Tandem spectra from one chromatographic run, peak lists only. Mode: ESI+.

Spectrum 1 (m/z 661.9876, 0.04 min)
m/e | rel_int
---: | ---:
158.931 | 11
212.009 | 10
383.133 | 13
401.868 | 14
479.731 | 9
495.264 | 10
526.780 | 10
532.000 | 13
570.202 | 12
574.454 | 14
614.836 | 7
616.727 | 13
622.017 | 8
659.984 | 100

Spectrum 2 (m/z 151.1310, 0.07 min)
m/e | rel_int
---: | ---:
91.055 | 6
95.066 | 6
107.073 | 6
110.008 | 9
120.079 | 7
121.085 | 6
132.003 | 15
132.989 | 7
133.093 | 7
134.096 | 44
135.104 | 100
136.109 | 8
137.114 | 6
151.131 | 40

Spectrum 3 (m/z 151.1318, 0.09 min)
m/e | rel_int
---: | ---:
105.056 | 3
106.068 | 5
112.955 | 8
116.928 | 3
117.931 | 3
120.081 | 18
122.094 | 7
132.003 | 9
133.042 | 4
133.952 | 4
134.095 | 60
135.103 | 100
136.105 | 25
151.129 | 31

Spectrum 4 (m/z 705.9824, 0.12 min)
m/e | rel_int
---: | ---:
296.001 | 9
365.122 | 10
394.959 | 12
420.907 | 9
435.979 | 9
494.945 | 9
520.341 | 10
562.007 | 10
582.018 | 13
602.018 | 20
622.044 | 15
644.009 | 100
645.029 | 11
705.973 | 29

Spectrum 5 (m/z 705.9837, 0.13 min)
m/e | rel_int
---: | ---:
276.961 | 9
441.306 | 7
467.023 | 7
536.960 | 7
581.866 | 9
597.943 | 8
602.023 | 9
622.028 | 8
643.934 | 7
644.010 | 100
645.006 | 21
646.067 | 7
646.985 | 6
705.975 | 16

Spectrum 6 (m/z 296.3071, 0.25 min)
m/e | rel_int
---: | ---:
140.138 | 27
185.997 | 10
186.946 | 10
194.005 | 12
197.046 | 10
202.886 | 20
202.925 | 13
217.122 | 12
222.941 | 10
225.913 | 10
274.954 | 10
276.097 | 11
290.073 | 12
296.304 | 100

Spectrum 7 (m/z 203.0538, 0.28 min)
m/e | rel_int
---: | ---:
101.020 | 12
112.026 | 15
118.084 | 12
126.954 | 11
131.006 | 13
141.065 | 11
147.032 | 21
152.047 | 12
155.024 | 13
156.035 | 30
158.976 | 13
161.028 | 13
200.982 | 11
203.052 | 100

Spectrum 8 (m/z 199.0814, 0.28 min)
m/e | rel_int
---: | ---:
94.067 | 13
102.966 | 18
122.057 | 12
125.020 | 13
126.943 | 14
136.074 | 14
137.018 | 23
139.046 | 59
140.064 | 15
149.010 | 21
150.039 | 12
153.067 | 12
179.038 | 20
199.079 | 100

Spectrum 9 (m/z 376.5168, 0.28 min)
m/e | rel_int
---: | ---:
131.006 | 10
137.059 | 9
139.043 | 9
164.042 | 10
171.080 | 9
179.989 | 9
195.032 | 9
199.079 | 100
200.085 | 16
204.024 | 9
213.083 | 10
251.013 | 9
253.026 | 11
275.064 | 9

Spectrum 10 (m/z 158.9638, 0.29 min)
m/e | rel_int
---: | ---:
94.015 | 11
98.980 | 12
103.022 | 11
104.973 | 10
110.980 | 11
112.026 | 100
112.932 | 8
112.987 | 27
115.942 | 10
121.031 | 13
133.033 | 12
141.032 | 9
145.076 | 11
153.016 | 8

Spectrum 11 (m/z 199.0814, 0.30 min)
m/e | rel_int
---: | ---:
112.028 | 15
131.002 | 9
136.077 | 7
137.019 | 11
137.043 | 13
138.057 | 7
139.047 | 73
149.011 | 7
156.034 | 7
157.057 | 7
167.043 | 8
176.051 | 7
197.131 | 8
199.080 | 100

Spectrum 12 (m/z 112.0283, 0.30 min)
m/e | rel_int
---: | ---:
94.024 | 20
95.024 | 36
96.006 | 100
97.022 | 31
103.022 | 28
110.057 | 32

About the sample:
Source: Actinomyces bovis
Mass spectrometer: maXis
Run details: material: biofilm extract
Dataset: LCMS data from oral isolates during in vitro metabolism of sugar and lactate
